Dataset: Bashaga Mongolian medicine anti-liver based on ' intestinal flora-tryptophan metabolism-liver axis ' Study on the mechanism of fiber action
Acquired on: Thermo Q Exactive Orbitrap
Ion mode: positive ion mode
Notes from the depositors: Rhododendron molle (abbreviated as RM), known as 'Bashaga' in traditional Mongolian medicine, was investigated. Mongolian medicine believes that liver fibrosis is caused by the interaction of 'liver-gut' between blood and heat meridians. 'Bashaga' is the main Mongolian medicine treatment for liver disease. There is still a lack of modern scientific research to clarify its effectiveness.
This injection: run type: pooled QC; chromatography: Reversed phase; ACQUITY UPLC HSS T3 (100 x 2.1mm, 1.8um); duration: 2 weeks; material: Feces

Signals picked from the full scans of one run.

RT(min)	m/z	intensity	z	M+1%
12.01	122.0716	3.6e5	-	-
12.01	494.8122	2.6e5	-	-
12.01	200.2069	2.2e5	-	-
12.05	447.2871	2.0e6	1	28
12.05	425.3051	1.8e6	1	26
12.05	132.0353	8.4e5	-	-
12.05	410.3500	2.9e5	-	-
12.05	200.1610	2.1e5	-	-
12.05	432.2669	1.7e5	-	-
12.05	445.2406	1.6e5	-	-
12.08	243.0025	6.1e5	-	-
12.08	537.3810	5.3e5	-	-
12.08	580.4636	4.5e5	-	-
12.08	417.3365	3.9e5	-	-
12.08	439.3184	3.4e5	-	-
12.08	539.3918	2.7e5	-	-
12.08	185.9890	1.9e5	-	-
12.08	232.1333	1.9e5	-	-
12.08	221.1577	1.5e5	-	-
12.12	429.3731	1.5e6	1	34
12.12	413.3420	9.7e5	-	-
12.12	203.9713	8.4e5	-	-
12.12	369.3517	8.4e5	1	34
12.12	600.4156	7.9e5	1	40
12.12	165.9911	4.0e5	-	-
12.12	100.9570	1.8e5	-	-
12.12	341.2299	1.6e5	-	-
12.12	906.2592	1.5e5	-	-
12.15	200.2280	2.2e6	-	-
12.15	201.9758	2.1e6	-	-
12.15	553.3900	2.0e6	1	33
12.15	629.4755	1.8e6	1	41
12.15	425.3780	1.6e6	1	45
12.15	663.4537	1.3e6	1	49
12.15	531.4083	1.3e6	-	-
12.15	192.9446	1.2e6	-	-
12.15	277.9222	1.2e6	-	-
12.15	362.8997	1.1e6	-	-
12.15	130.1543	1.1e6	-	-
12.15	200.2500	9.6e5	-	-
12.15	148.9936	8.6e5	-	-
12.15	708.5112	8.4e5	1	45
12.15	462.4634	7.7e5	1	35
12.15	685.4353	7.4e5	1	52
12.15	425.3402	6.4e5	-	-
12.15	447.8774	5.6e5	-	-
12.15	605.4225	4.9e5	-	-
12.15	792.6056	4.8e5	1	51
12.15	862.6842	4.6e5	1	61
12.15	631.3587	4.1e5	1	44
12.15	398.2417	4.0e5	-	-
12.15	733.5495	3.9e5	-	-
12.15	576.4690	3.8e5	-	-
12.15	336.2381	3.6e5	-	-
12.15	248.1494	3.4e5	-	-
12.15	570.4214	3.2e5	-	-
12.15	473.3089	3.0e5	-	-
12.15	359.1675	3.0e5	-	-
12.15	429.3193	2.8e5	-	-
12.15	244.9979	2.8e5	-	-
12.15	657.4693	2.6e5	-	-
12.15	526.3954	2.6e5	-	-
12.15	514.3227	2.5e5	-	-
12.15	805.4842	2.5e5	-	-
12.15	201.2507	2.4e5	-	-
12.15	833.4795	2.4e5	-	-
12.15	345.9095	2.2e5	-	-
12.15	534.2967	2.1e5	-	-
12.15	617.8334	2.0e5	-	-
12.15	202.2385	1.6e5	-	-
12.19	385.3466	1.4e6	1	20
12.19	381.3517	1.1e6	1	34
12.19	403.3576	8.4e5	-	-
12.19	617.4752	7.6e5	1	48
12.19	532.8557	4.5e5	-	-
12.19	649.4483	4.0e5	-	-
12.19	399.3256	3.8e5	-	-
12.19	116.1438	3.7e5	-	-
12.19	462.2104	2.5e5	-	-
12.19	132.1021	2.2e5	-	-
12.19	548.2771	2.0e5	-	-
12.19	331.2677	2.0e5	-	-
12.19	243.0840	1.9e5	-	-
12.19	175.1485	1.8e5	-	-
12.22	423.3622	1.9e6	1	33
12.22	263.2371	1.9e6	-	-
12.22	309.2424	3.0e5	-	-
12.22	465.1655	1.4e5	-	-
12.26	401.3416	1.5e6	1	37
12.30	165.0912	1.9e6	-	-
12.30	312.3261	1.2e6	-	-
12.30	285.2422	9.5e5	-	-
12.30	628.5508	6.4e5	-	-
12.30	411.3260	6.3e5	-	-
12.30	111.0167	1.7e5	-	-
12.30	355.2455	1.6e5	-	-
12.33	589.4830	1.4e6	1	36
12.33	624.5191	2.2e5	-	-
12.33	205.1227	1.9e5	-	-
12.33	211.0104	1.8e5	-	-
12.33	142.9913	1.7e5	-	-
12.37	112.5201	7.6e5	-	-
12.37	423.3260	7.2e5	-	-
12.37	489.2309	6.0e5	-	-
12.37	392.3847	3.4e5	-	-
12.37	200.3123	3.3e5	-	-
12.37	108.5180	3.1e5	-	-
12.37	181.1225	3.1e5	-	-
12.37	411.3625	3.1e5	-	-
12.37	286.9064	2.1e5	-	-
12.37	385.2926	2.0e5	-	-
12.40	627.4605	1.5e6	-	-
12.40	659.4855	7.5e5	1	52
12.40	599.4096	5.0e5	-	-
12.40	597.4495	4.0e5	1	46
12.40	382.2435	2.7e5	-	-
12.40	586.4294	2.6e5	-	-
12.40	631.4862	2.5e5	-	-
12.40	649.5009	2.3e5	-	-
12.40	167.9864	2.0e5	-	-
12.40	573.3171	1.9e5	-	-
12.40	652.5496	1.8e5	-	-
12.40	717.3959	1.7e5	-	-
12.40	559.2359	1.7e5	-	-
12.40	294.2509	1.5e5	-	-
12.44	542.5146	3.3e5	-	-
12.44	461.3626	2.5e5	-	-
12.44	141.9587	2.1e5	-	-
12.47	443.3523	6.4e5	-	-
12.47	321.2792	6.2e5	-	-
12.47	367.3361	5.7e5	-	-
12.47	466.3742	3.9e5	-	-
12.47	352.3575	3.8e5	-	-
12.47	325.9373	2.5e5	-	-
12.47	589.4285	1.6e5	-	-
12.51	130.1544	1.0e6	-	-
12.51	369.3518	9.9e5	1	32
12.51	284.9110	6.8e5	-	-
12.51	208.0210	2.6e5	-	-
12.51	185.0080	2.3e5	-	-
12.51	233.9712	2.2e5	-	-
12.51	381.3153	2.2e5	-	-
12.51	475.2863	1.9e5	-	-
12.54	371.3159	1.4e6	-	-
12.54	401.3416	5.6e5	-	-
12.54	591.3354	4.4e5	-	-
12.54	855.1198	4.0e5	-	-
12.54	747.4424	3.9e5	-	-
12.54	856.1118	3.3e5	-	-
12.54	383.3312	2.9e5	-	-
12.54	447.2878	2.9e5	-	-
12.54	779.3665	2.7e5	-	-
12.54	864.6251	2.7e5	-	-
12.54	854.1318	2.7e5	-	-
12.54	848.6307	2.2e5	-	-
12.54	751.3712	2.2e5	-	-
12.54	628.4108	2.2e5	-	-
12.54	716.4412	2.1e5	-	-
12.54	606.4263	2.1e5	-	-
12.54	782.5661	2.1e5	-	-
12.54	649.3772	1.8e5	-	-
12.58	397.3468	2.1e6	1	32
12.58	445.8349	3.8e5	-	-
12.58	360.8572	3.2e5	-	-
12.58	781.5277	3.1e5	-	-
12.61	798.5698	2.8e5	-	-
12.61	857.8492	2.6e5	-	-
12.65	112.0510	1.2e6	-	-
12.65	125.0843	6.9e5	-	-
12.65	647.4276	6.6e5	-	-
12.65	138.0664	3.8e5	-	-
12.65	167.0930	3.6e5	-	-
12.65	128.9509	3.5e5	-	-
12.65	165.9831	3.1e5	-	-
12.65	149.0823	2.8e5	-	-
12.65	615.7896	2.3e5	-	-
12.65	113.0714	2.2e5	-	-
12.65	693.5630	1.9e5	-	-
12.69	465.3706	2.2e6	1	34
12.69	585.2697	1.4e6	-	-
12.69	407.3676	6.6e5	-	-
12.69	110.5222	3.4e5	-	-
12.72	612.4167	9.5e5	-	-
12.72	613.4228	7.5e5	-	-
12.72	435.3239	6.9e5	-	-
12.72	599.4098	6.7e5	-	-
12.72	600.4141	5.9e5	1	39
12.72	566.4115	3.8e5	-	-
12.72	110.0717	2.9e5	-	-
12.72	413.3417	2.7e5	-	-
12.72	842.1003	2.4e5	-	-
12.72	150.1027	1.9e5	-	-
12.72	627.4042	1.7e5	-	-
12.72	673.5282	1.5e5	-	-
12.76	393.3151	1.1e6	1	36
12.76	341.2660	1.7e5	-	-
12.79	399.3624	5.7e5	-	-
12.83	437.3391	1.7e6	-	-
12.83	439.3560	3.1e5	-	-
12.87	409.3103	2.3e6	-	-
12.87	415.3571	1.2e6	-	-
12.90	447.2870	9.5e5	-	-
